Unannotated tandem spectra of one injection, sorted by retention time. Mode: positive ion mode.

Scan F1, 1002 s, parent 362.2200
msms <- data.frame(mz = c(99.102, 111.127, 113.077, 157.172, 232.194, 302.195, 327.238, 343.393, 344.307, 345.173),
  intensity = c(173, 77, 149, 143, 112, 123, 125, 87, 359, 1000))

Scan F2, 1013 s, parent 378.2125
msms <- data.frame(mz = c(97.049, 98.975, 113.105, 123.100, 141.169, 157.093, 248.216, 318.245, 360.315, 361.188),
  intensity = c(400, 634, 300, 285, 272, 438, 225, 232, 988, 1000))

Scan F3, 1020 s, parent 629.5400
msms <- data.frame(mz = c(203.229, 204.236, 269.291, 270.272, 341.407, 342.340, 343.300, 344.279, 396.382),
  intensity = c(38, 29, 70, 71, 933, 1000, 146, 28, 24))

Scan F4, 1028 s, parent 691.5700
msms <- data.frame(mz = c(125.000, 184.074, 185.077, 186.078),
  intensity = c(25, 1000, 276, 115))

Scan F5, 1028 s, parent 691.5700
msms <- data.frame(mz = c(184.027, 185.068, 186.081, 592.621, 593.636, 672.662, 673.723),
  intensity = c(1000, 264, 99, 49, 60, 54, 120))

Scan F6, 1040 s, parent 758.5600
msms <- data.frame(mz = c(184.044, 185.024, 186.064, 758.554),
  intensity = c(1000, 232, 60, 44))

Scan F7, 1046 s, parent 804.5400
msms <- data.frame(mz = c(146.982, 184.074, 598.494, 599.497, 619.472, 620.475, 621.478, 744.468, 745.472, 804.545),
  intensity = c(313, 151, 123, 44, 164, 1000, 349, 420, 177, 95))

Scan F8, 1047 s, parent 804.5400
msms <- data.frame(mz = c(619.593, 620.565, 621.530, 744.038, 744.640, 745.408),
  intensity = c(23, 138, 38, 219, 1000, 286))

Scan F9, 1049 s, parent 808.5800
msms <- data.frame(mz = c(184.060, 185.057, 186.038),
  intensity = c(1000, 159, 23))

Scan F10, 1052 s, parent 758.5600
msms <- data.frame(mz = c(184.068, 185.077, 186.061, 698.590),
  intensity = c(1000, 189, 30, 21))

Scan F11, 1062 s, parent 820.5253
msms <- data.frame(mz = c(162.956, 184.074, 185.078, 319.195, 542.294, 599.505, 637.463, 761.452, 820.521),
  intensity = c(1000, 156, 21, 70, 37, 204, 32, 418, 171))

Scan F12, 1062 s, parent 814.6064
msms <- data.frame(mz = c(95.085, 184.074, 341.306, 342.309, 502.331, 503.334, 504.342, 524.306, 629.548, 673.521),
  intensity = c(69, 1000, 74, 112, 458, 140, 82, 81, 207, 74))

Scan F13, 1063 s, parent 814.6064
msms <- data.frame(mz = c(502.401, 627.668, 628.654, 629.649, 673.728, 674.667, 755.662, 756.682, 796.758, 797.772),
  intensity = c(80, 103, 155, 1000, 319, 68, 92, 604, 41, 40))

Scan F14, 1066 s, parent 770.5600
msms <- data.frame(mz = c(184.039, 185.027, 186.001, 645.606, 646.590),
  intensity = c(1000, 228, 52, 24, 86))

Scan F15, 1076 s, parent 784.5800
msms <- data.frame(mz = c(184.091, 185.051, 186.069, 723.578, 724.587, 725.555),
  intensity = c(1000, 152, 23, 22, 178, 133))

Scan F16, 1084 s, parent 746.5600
msms <- data.frame(mz = c(184.026, 185.037, 186.006, 362.286, 621.603, 622.537, 728.386, 729.531),
  intensity = c(1000, 220, 73, 25, 41, 131, 37, 62))

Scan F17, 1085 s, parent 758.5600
msms <- data.frame(mz = c(184.086, 185.067, 186.071, 281.111, 429.124, 503.177, 633.613, 634.560, 698.471, 740.681),
  intensity = c(1000, 257, 72, 26, 26, 44, 20, 57, 34, 21))

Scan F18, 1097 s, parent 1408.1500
msms <- data.frame(mz = c(686.685, 703.766, 704.656, 705.604, 717.683, 718.702, 886.219, 886.977, 887.783, 888.683),
  intensity = c(27, 842, 1000, 186, 37, 42, 60, 633, 672, 193))

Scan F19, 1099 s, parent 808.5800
msms <- data.frame(mz = c(184.094, 185.058, 186.070),
  intensity = c(1000, 175, 20))

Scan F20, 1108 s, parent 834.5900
msms <- data.frame(mz = c(184.085, 185.068, 186.073, 774.506, 775.637),
  intensity = c(1000, 222, 65, 21, 27))

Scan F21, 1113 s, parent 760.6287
msms <- data.frame(mz = c(146.982, 184.074, 185.077, 537.572, 555.583, 577.564, 701.558, 760.632),
  intensity = c(97, 229, 50, 25, 22, 1000, 491, 40))

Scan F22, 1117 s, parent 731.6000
msms <- data.frame(mz = c(184.077, 185.083, 186.103, 237.096, 681.513, 682.293, 713.715),
  intensity = c(1000, 290, 104, 21, 25, 220, 188))

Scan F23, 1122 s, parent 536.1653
msms <- data.frame(mz = c(147.066, 149.045, 221.085, 281.052, 299.062, 326.967, 341.019, 344.977, 359.029, 415.038),
  intensity = c(129, 649, 155, 1000, 861, 153, 147, 276, 124, 375))

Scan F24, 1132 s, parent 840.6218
msms <- data.frame(mz = c(478.448, 502.396, 526.267, 552.385, 584.433, 655.637, 780.516, 781.642, 782.617, 808.718),
  intensity = c(51, 112, 29, 35, 69, 327, 161, 86, 1000, 53))

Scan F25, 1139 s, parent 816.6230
msms <- data.frame(mz = c(184.059, 502.490, 631.701, 633.563, 675.539, 758.561),
  intensity = c(83, 28, 209, 23, 160, 1000))

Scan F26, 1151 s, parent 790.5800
msms <- data.frame(mz = c(184.075, 478.400, 480.483, 502.421, 504.457, 550.335, 605.581, 649.564, 650.671, 662.603),
  intensity = c(1000, 41, 20, 55, 38, 127, 188, 247, 41, 90))

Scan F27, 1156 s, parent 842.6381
msms <- data.frame(mz = c(141.007, 146.982, 184.074, 188.020, 513.236, 521.624, 588.220, 637.519, 659.503, 783.498),
  intensity = c(36, 292, 499, 38, 43, 37, 44, 176, 1000, 158))

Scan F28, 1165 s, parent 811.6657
msms <- data.frame(mz = c(184.044, 185.051, 186.054),
  intensity = c(1000, 142, 48))

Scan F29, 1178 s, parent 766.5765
msms <- data.frame(mz = c(184.061, 480.337, 526.345, 625.535),
  intensity = c(1000, 24, 108, 279))

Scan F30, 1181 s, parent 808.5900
msms <- data.frame(mz = c(184.084, 624.568, 625.568, 747.652, 748.581, 749.542),
  intensity = c(846, 120, 39, 108, 1000, 327))

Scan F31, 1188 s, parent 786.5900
msms <- data.frame(mz = c(184.098, 185.065, 743.575),
  intensity = c(1000, 153, 71))

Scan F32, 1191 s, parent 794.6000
msms <- data.frame(mz = c(184.051, 184.992, 526.347, 527.357, 553.361, 611.523, 735.514),
  intensity = c(1000, 145, 40, 57, 25, 46, 287))

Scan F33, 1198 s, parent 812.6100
msms <- data.frame(mz = c(184.084, 185.026, 751.500, 752.559, 753.522, 769.471),
  intensity = c(1000, 171, 25, 246, 114, 39))

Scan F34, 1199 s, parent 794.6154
msms <- data.frame(mz = c(125.000, 146.982, 184.074, 185.077, 589.521, 611.502, 612.506, 735.496),
  intensity = c(38, 115, 1000, 36, 52, 106, 32, 30))

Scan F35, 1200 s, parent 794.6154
msms <- data.frame(mz = c(184.076, 611.562, 735.524, 736.255),
  intensity = c(437, 143, 1000, 29))

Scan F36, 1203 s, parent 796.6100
msms <- data.frame(mz = c(184.102, 184.985, 186.020, 612.571, 735.692, 736.565, 737.527),
  intensity = c(1000, 156, 22, 38, 29, 214, 61))

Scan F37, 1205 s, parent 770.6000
msms <- data.frame(mz = c(184.052, 185.039, 186.062),
  intensity = c(1000, 175, 39))

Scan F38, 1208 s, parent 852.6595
msms <- data.frame(mz = c(490.483, 669.730, 735.712, 792.612, 793.683, 794.700, 816.873, 832.691, 833.756, 834.763),
  intensity = c(118, 113, 624, 196, 1000, 634, 103, 109, 159, 245))

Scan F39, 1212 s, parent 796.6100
msms <- data.frame(mz = c(184.067, 185.050, 186.111),
  intensity = c(1000, 157, 22))

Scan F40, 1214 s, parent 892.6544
msms <- data.frame(mz = c(490.425, 554.427, 760.673, 761.708, 832.731, 833.641, 834.735, 874.843, 875.795),
  intensity = c(79, 24, 38, 183, 41, 106, 1000, 74, 31))

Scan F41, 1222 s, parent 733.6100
msms <- data.frame(mz = c(125.000, 184.074, 185.077, 186.078),
  intensity = c(29, 1000, 275, 108))

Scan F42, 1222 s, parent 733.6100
msms <- data.frame(mz = c(184.080, 185.062, 186.114, 715.693, 733.612),
  intensity = c(1000, 307, 121, 182, 46))

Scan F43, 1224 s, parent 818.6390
msms <- data.frame(mz = c(184.070, 504.513, 526.340, 677.560, 690.009, 759.635, 760.668, 801.786, 818.643),
  intensity = c(151, 22, 28, 40, 28, 130, 1000, 22, 58))

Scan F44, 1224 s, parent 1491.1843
msms <- data.frame(mz = c(731.745, 745.774, 760.729, 774.739, 943.774),
  intensity = c(506, 33, 695, 76, 1000))

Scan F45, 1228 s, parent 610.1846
msms <- data.frame(mz = c(149.045, 221.085, 239.095, 267.000, 281.052, 285.010, 299.062, 355.071, 400.986, 415.038),
  intensity = c(145, 287, 109, 84, 182, 233, 159, 1000, 140, 110))

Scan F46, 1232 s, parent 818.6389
msms <- data.frame(mz = c(184.033, 504.536, 633.649, 676.034, 677.540, 759.471, 760.618, 801.596),
  intensity = c(142, 31, 276, 21, 24, 98, 1000, 21))

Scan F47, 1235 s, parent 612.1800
msms <- data.frame(mz = c(149.045, 221.085, 281.052, 285.010, 287.007, 299.063, 355.071, 356.072, 357.069, 402.984),
  intensity = c(342, 437, 214, 329, 258, 202, 674, 419, 1000, 192))

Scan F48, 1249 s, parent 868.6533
msms <- data.frame(mz = c(502.373, 506.484, 584.460, 683.748, 808.680, 809.654, 810.744, 850.656),
  intensity = c(85, 24, 32, 64, 133, 190, 1000, 22))

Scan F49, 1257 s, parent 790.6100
msms <- data.frame(mz = c(125.000, 184.074, 185.077, 186.078, 187.082),
  intensity = c(34, 1000, 415, 406, 91))

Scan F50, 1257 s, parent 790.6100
msms <- data.frame(mz = c(184.100, 185.086, 186.059, 187.106),
  intensity = c(1000, 443, 413, 91))

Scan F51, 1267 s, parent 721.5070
msms <- data.frame(mz = c(184.086, 185.175, 283.328, 580.580, 596.695, 597.666, 663.517, 675.480, 703.781, 709.591),
  intensity = c(1000, 191, 83, 123, 69, 259, 87, 56, 131, 87))

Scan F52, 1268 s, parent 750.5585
msms <- data.frame(mz = c(125.000, 146.982, 184.074, 185.077, 186.078, 387.289, 604.537, 626.524),
  intensity = c(26, 104, 1000, 217, 65, 51, 30, 48))

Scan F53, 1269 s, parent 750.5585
msms <- data.frame(mz = c(184.046, 185.016, 364.206, 387.293, 390.217, 392.330, 625.526, 626.569, 663.450, 732.694),
  intensity = c(1000, 210, 185, 80, 122, 132, 695, 587, 146, 71))

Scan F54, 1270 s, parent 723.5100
msms <- data.frame(mz = c(184.141, 186.138, 598.632, 599.570, 608.495, 625.676, 663.488, 664.597, 705.589, 706.609),
  intensity = c(106, 87, 182, 441, 92, 433, 467, 1000, 355, 213))

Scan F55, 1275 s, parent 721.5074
msms <- data.frame(mz = c(124.999, 184.074, 185.078, 186.078),
  intensity = c(26, 1000, 301, 179))

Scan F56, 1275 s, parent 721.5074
msms <- data.frame(mz = c(184.069, 185.047, 186.147, 480.452, 573.260, 597.658, 661.791, 663.509, 703.173, 704.601),
  intensity = c(1000, 287, 142, 28, 22, 52, 36, 36, 33, 83))

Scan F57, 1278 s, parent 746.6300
msms <- data.frame(mz = c(184.102, 185.059, 603.708, 604.672, 605.646, 728.749),
  intensity = c(1000, 159, 64, 94, 705, 94))

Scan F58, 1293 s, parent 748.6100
msms <- data.frame(mz = c(184.065, 185.051, 186.060),
  intensity = c(1000, 204, 47))

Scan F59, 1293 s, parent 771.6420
msms <- data.frame(mz = c(184.047, 185.028, 630.624, 710.683, 711.586, 712.654, 753.708),
  intensity = c(1000, 26, 21, 31, 176, 57, 134))

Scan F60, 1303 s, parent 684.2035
msms <- data.frame(mz = c(149.045, 221.085, 225.044, 281.052, 285.010, 341.019, 355.071, 359.029, 400.986, 429.089),
  intensity = c(364, 495, 341, 184, 246, 1000, 693, 958, 182, 325))

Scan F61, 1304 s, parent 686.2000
msms <- data.frame(mz = c(149.045, 221.085, 341.019, 343.017, 355.071, 357.069, 359.030, 360.030, 361.027, 431.088),
  intensity = c(620, 714, 954, 1000, 643, 720, 843, 530, 927, 547))

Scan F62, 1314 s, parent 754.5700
msms <- data.frame(mz = c(361.291, 362.286, 363.282, 392.321, 393.313, 394.298, 735.616, 736.614),
  intensity = c(144, 229, 164, 698, 1000, 534, 95, 460))

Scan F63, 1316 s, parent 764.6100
msms <- data.frame(mz = c(184.093, 185.058, 186.080),
  intensity = c(1000, 211, 35))

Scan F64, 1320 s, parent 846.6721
msms <- data.frame(mz = c(184.108, 661.703, 787.640, 788.713, 816.393),
  intensity = c(105, 192, 145, 1000, 20))

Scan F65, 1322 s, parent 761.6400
msms <- data.frame(mz = c(184.073, 185.069, 186.004, 742.875, 743.704),
  intensity = c(1000, 283, 94, 46, 155))

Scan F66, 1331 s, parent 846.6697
msms <- data.frame(mz = c(184.108, 661.821, 663.673, 704.162, 787.675, 788.768, 816.567, 833.914, 837.417, 838.112),
  intensity = c(39, 200, 33, 34, 738, 1000, 101, 37, 53, 33))

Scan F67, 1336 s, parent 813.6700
msms <- data.frame(mz = c(184.076, 185.056, 186.081, 794.728, 795.729),
  intensity = c(1000, 188, 37, 148, 122))

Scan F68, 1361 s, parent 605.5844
msms <- data.frame(mz = c(171.906, 264.269, 283.272, 299.259, 346.334, 444.223, 461.494, 570.547, 576.871),
  intensity = c(37, 89, 46, 856, 1000, 49, 44, 417, 55))

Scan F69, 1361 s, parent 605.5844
msms <- data.frame(mz = c(299.264, 345.351, 346.348, 569.712, 570.590, 586.636, 588.542),
  intensity = c(547, 22, 455, 41, 571, 30, 1000))

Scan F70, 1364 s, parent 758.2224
msms <- data.frame(mz = c(149.045, 184.074, 221.085, 225.044, 281.052, 299.063, 341.019, 355.071, 359.029, 415.038),
  intensity = c(698, 404, 513, 354, 1000, 871, 696, 451, 652, 571))

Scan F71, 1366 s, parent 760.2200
msms <- data.frame(mz = c(149.045, 184.074, 221.085, 281.052, 283.049, 299.063, 341.019, 359.030, 361.027, 417.036),
  intensity = c(1000, 856, 633, 941, 484, 856, 534, 515, 471, 509))

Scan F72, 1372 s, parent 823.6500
msms <- data.frame(mz = c(146.982, 184.074, 185.078, 618.607, 638.586, 639.590, 640.593, 763.582, 764.585, 823.657),
  intensity = c(78, 591, 60, 26, 96, 304, 832, 235, 1000, 325))

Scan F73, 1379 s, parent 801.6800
msms <- data.frame(mz = c(184.059, 185.047, 782.811, 783.821),
  intensity = c(1000, 128, 122, 60))

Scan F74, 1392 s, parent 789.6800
msms <- data.frame(mz = c(184.056, 184.983, 186.057, 770.746, 771.742),
  intensity = c(1000, 165, 26, 163, 76))

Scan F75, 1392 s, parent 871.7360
msms <- data.frame(mz = c(687.866, 688.788, 811.345, 812.028, 812.681, 813.778, 835.831, 852.757, 853.772, 854.772),
  intensity = c(108, 584, 208, 129, 1000, 819, 132, 92, 196, 254))

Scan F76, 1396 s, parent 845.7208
msms <- data.frame(mz = c(104.107, 184.074, 185.078, 186.078, 264.269, 520.833, 521.333, 521.831, 612.610, 613.616),
  intensity = c(124, 1000, 90, 59, 85, 79, 170, 153, 176, 101))

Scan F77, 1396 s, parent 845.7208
msms <- data.frame(mz = c(184.100, 530.198, 530.881, 630.672, 631.745, 815.926, 816.824, 827.706, 836.455, 837.216),
  intensity = c(109, 160, 160, 300, 148, 290, 202, 218, 1000, 451))

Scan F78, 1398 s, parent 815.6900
msms <- data.frame(mz = c(184.088, 185.081, 186.063, 797.784),
  intensity = c(1000, 271, 96, 306))

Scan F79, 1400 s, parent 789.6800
msms <- data.frame(mz = c(184.090, 185.058, 186.061, 770.827, 771.900),
  intensity = c(1000, 188, 37, 148, 100))

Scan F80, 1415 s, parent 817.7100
msms <- data.frame(mz = c(184.066, 185.056, 186.087, 774.712, 788.640, 799.816),
  intensity = c(1000, 273, 96, 36, 21, 148))

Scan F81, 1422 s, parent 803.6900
msms <- data.frame(mz = c(184.079, 185.018, 186.045, 784.752, 785.724),
  intensity = c(1000, 170, 29, 177, 80))

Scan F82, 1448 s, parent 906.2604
msms <- data.frame(mz = c(149.045, 184.074, 221.085, 225.043, 281.052, 299.062, 341.018, 355.071, 359.029, 429.089),
  intensity = c(427, 422, 668, 391, 453, 392, 710, 1000, 674, 323))

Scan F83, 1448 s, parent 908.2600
msms <- data.frame(mz = c(149.045, 221.085, 225.044, 281.052, 299.062, 341.018, 355.071, 356.072, 357.068, 359.029),
  intensity = c(734, 879, 547, 545, 476, 734, 1000, 441, 529, 692))

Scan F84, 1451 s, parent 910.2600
msms <- data.frame(mz = c(149.045, 221.085, 343.016, 355.071, 356.071, 357.068, 359.030, 361.026, 430.091, 431.088),
  intensity = c(461, 639, 422, 780, 546, 1000, 353, 395, 366, 580))

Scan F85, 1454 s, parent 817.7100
msms <- data.frame(mz = c(184.060, 185.055, 186.055, 798.941, 799.837),
  intensity = c(1000, 250, 94, 30, 279))

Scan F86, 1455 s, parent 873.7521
msms <- data.frame(mz = c(635.589, 690.371, 814.066, 814.833, 837.898, 839.047, 844.986, 855.193, 855.963, 856.880),
  intensity = c(309, 416, 223, 224, 731, 216, 181, 288, 1000, 585))

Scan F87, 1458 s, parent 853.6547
msms <- data.frame(mz = c(162.956, 184.074, 185.077, 198.089, 311.294, 614.625, 632.633, 669.635, 670.590, 794.583),
  intensity = c(1000, 498, 45, 29, 27, 51, 30, 24, 83, 589))

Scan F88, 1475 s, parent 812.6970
msms <- data.frame(mz = c(125.000, 184.074, 185.077, 264.270, 339.289, 753.748),
  intensity = c(37, 1000, 64, 27, 30, 38))

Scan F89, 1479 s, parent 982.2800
msms <- data.frame(mz = c(281.047, 341.017, 355.096, 429.090, 430.121, 431.099, 503.138, 504.161, 505.129, 965.228),
  intensity = c(756, 292, 568, 1000, 579, 774, 770, 508, 863, 300))

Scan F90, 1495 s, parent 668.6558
msms <- data.frame(mz = c(283.302, 311.318, 632.701, 650.710, 651.367),
  intensity = c(122, 149, 65, 1000, 30))

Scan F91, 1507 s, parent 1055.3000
msms <- data.frame(mz = c(281.048, 282.054, 341.007, 355.099, 356.065, 429.091, 430.103, 503.107, 504.124, 1038.191),
  intensity = c(325, 147, 116, 1000, 508, 471, 306, 340, 331, 218))

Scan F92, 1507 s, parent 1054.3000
msms <- data.frame(mz = c(266.993, 281.054, 298.987, 341.016, 355.069, 415.030, 429.113, 503.110, 577.089, 1037.172),
  intensity = c(82, 310, 98, 129, 1000, 56, 502, 483, 104, 150))

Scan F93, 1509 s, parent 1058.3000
msms <- data.frame(mz = c(149.045, 221.085, 225.043, 281.052, 282.052, 283.049, 299.062, 355.071, 356.072, 357.069),
  intensity = c(1000, 811, 569, 813, 434, 427, 643, 738, 560, 761))

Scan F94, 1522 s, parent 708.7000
msms <- data.frame(mz = c(411.299, 632.664, 648.508, 649.474, 650.663, 663.442, 672.523, 673.562, 690.604, 691.537),
  intensity = c(93, 261, 173, 164, 991, 226, 129, 128, 1000, 335))

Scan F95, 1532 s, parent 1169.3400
msms <- data.frame(mz = c(1037.792, 1053.622, 1084.718, 1095.363, 1109.417, 1125.874, 1138.438, 1139.109, 1151.190, 1152.067),
  intensity = c(229, 215, 344, 239, 248, 250, 276, 268, 1000, 953))

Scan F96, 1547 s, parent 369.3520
msms <- data.frame(mz = c(135.132, 161.162, 189.173, 203.178, 233.247, 243.250, 257.277, 259.296, 287.307, 369.357),
  intensity = c(130, 156, 117, 128, 160, 239, 153, 141, 157, 1000))

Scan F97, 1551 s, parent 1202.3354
msms <- data.frame(mz = c(149.045, 221.085, 225.043, 239.095, 281.052, 285.011, 299.062, 341.018, 355.071, 359.029),
  intensity = c(748, 1000, 815, 415, 916, 504, 977, 815, 909, 840))

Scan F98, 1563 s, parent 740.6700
msms <- data.frame(mz = c(439.439, 440.419, 441.390, 466.482, 467.419, 522.532, 523.491, 704.712, 722.750, 723.620),
  intensity = c(172, 412, 288, 111, 119, 297, 344, 105, 1000, 183))

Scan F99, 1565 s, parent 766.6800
msms <- data.frame(mz = c(467.460, 468.459, 469.443, 493.464, 520.499, 521.488, 548.507, 549.525, 577.552, 749.693),
  intensity = c(543, 1000, 765, 252, 429, 474, 330, 495, 305, 367))

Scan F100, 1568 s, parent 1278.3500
msms <- data.frame(mz = c(281.084, 341.019, 355.080, 356.086, 357.148, 429.107, 430.122, 431.123, 503.178, 1261.361),
  intensity = c(327, 300, 1000, 369, 324, 836, 416, 361, 419, 274))

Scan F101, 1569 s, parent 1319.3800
msms <- data.frame(mz = c(471.350, 985.879, 1027.346, 1033.533, 1175.860, 1259.887, 1260.742, 1283.644, 1301.593, 1302.474),
  intensity = c(483, 361, 541, 394, 383, 510, 402, 668, 1000, 582))

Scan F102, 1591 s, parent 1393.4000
msms <- data.frame(mz = c(1005.085, 1165.437, 1289.778, 1333.663, 1334.990, 1349.189, 1355.259, 1358.004, 1374.841, 1376.292),
  intensity = c(417, 587, 439, 515, 951, 440, 564, 1000, 571, 492))

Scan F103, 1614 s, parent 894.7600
msms <- data.frame(mz = c(311.271, 547.570, 549.522, 573.542, 575.555, 595.530, 621.548, 623.552, 649.580, 877.803),
  intensity = c(59, 61, 1000, 135, 253, 57, 156, 66, 71, 558))

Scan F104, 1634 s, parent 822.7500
msms <- data.frame(mz = c(522.597, 523.588, 524.582, 525.552, 548.586, 549.560, 576.637, 577.603, 605.644, 805.880),
  intensity = c(752, 1000, 801, 831, 654, 847, 541, 704, 301, 450))

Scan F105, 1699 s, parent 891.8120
msms <- data.frame(mz = c(591.612, 592.607, 603.629, 604.608, 873.933, 874.905),
  intensity = c(616, 1000, 308, 527, 27, 216))

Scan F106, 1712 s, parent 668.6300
msms <- data.frame(mz = c(283.326, 311.322, 369.300, 370.320, 371.424, 372.207, 487.317, 632.547, 650.687, 651.676),
  intensity = c(196, 253, 460, 1000, 554, 20, 22, 20, 232, 139))

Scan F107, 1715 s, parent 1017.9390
msms <- data.frame(mz = c(243.303, 287.278, 369.375, 493.490, 565.539, 647.681, 649.683, 661.694, 729.752, 737.893),
  intensity = c(32, 23, 1000, 101, 77, 275, 562, 31, 48, 33))

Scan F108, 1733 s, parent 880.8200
msms <- data.frame(mz = c(551.581, 577.603, 578.599, 579.600, 580.591, 581.565, 605.680, 606.627, 607.587, 863.880),
  intensity = c(81, 248, 781, 1000, 787, 786, 216, 706, 858, 196))

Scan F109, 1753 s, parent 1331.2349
msms <- data.frame(mz = c(487.220, 673.663, 680.702, 974.890, 1169.001, 1269.805, 1273.197, 1286.641, 1313.308, 1314.194),
  intensity = c(196, 455, 410, 172, 227, 254, 216, 311, 1000, 345))

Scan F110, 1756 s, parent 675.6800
msms <- data.frame(mz = c(305.199, 306.240, 307.253, 370.319, 371.421, 524.217, 657.812, 658.571),
  intensity = c(760, 1000, 362, 28, 27, 21, 36, 48))

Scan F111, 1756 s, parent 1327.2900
msms <- data.frame(mz = c(675.713, 958.526, 1025.693, 1139.010, 1176.887, 1246.444, 1285.735, 1297.273, 1308.781, 1309.480),
  intensity = c(637, 1000, 422, 512, 573, 510, 495, 379, 627, 557))

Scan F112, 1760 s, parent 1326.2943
msms <- data.frame(mz = c(673.845, 674.861, 675.772, 687.858, 895.302, 1207.986, 1237.160, 1239.645, 1266.892, 1268.369),
  intensity = c(1000, 867, 429, 252, 246, 261, 285, 344, 369, 275))

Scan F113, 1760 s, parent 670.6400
msms <- data.frame(mz = c(283.317, 303.325, 311.373, 312.355, 313.378, 370.453, 371.401, 635.515, 652.576, 653.531),
  intensity = c(285, 272, 277, 274, 178, 280, 186, 267, 1000, 592))

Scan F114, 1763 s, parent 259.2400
msms <- data.frame(mz = c(133.095, 147.111, 149.113, 161.173, 163.163, 175.149, 189.172, 203.182, 217.198, 231.192),
  intensity = c(372, 730, 275, 296, 268, 373, 461, 1000, 184, 165))

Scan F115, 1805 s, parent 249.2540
msms <- data.frame(mz = c(118.118, 132.138, 231.164),
  intensity = c(289, 1000, 107))

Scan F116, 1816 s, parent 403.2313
msms <- data.frame(mz = c(283.276, 284.285, 329.163, 343.122, 345.192, 361.206, 385.331, 386.295),
  intensity = c(1000, 342, 230, 42, 26, 36, 136, 43))

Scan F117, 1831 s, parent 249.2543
msms <- data.frame(mz = c(118.099, 132.117, 189.100, 231.211),
  intensity = c(292, 1000, 24, 108))

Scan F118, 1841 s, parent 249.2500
msms <- data.frame(mz = c(118.126, 132.132, 189.118, 203.251, 231.151),
  intensity = c(277, 1000, 24, 23, 107))

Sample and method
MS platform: LTQ Velos ETD
Sample: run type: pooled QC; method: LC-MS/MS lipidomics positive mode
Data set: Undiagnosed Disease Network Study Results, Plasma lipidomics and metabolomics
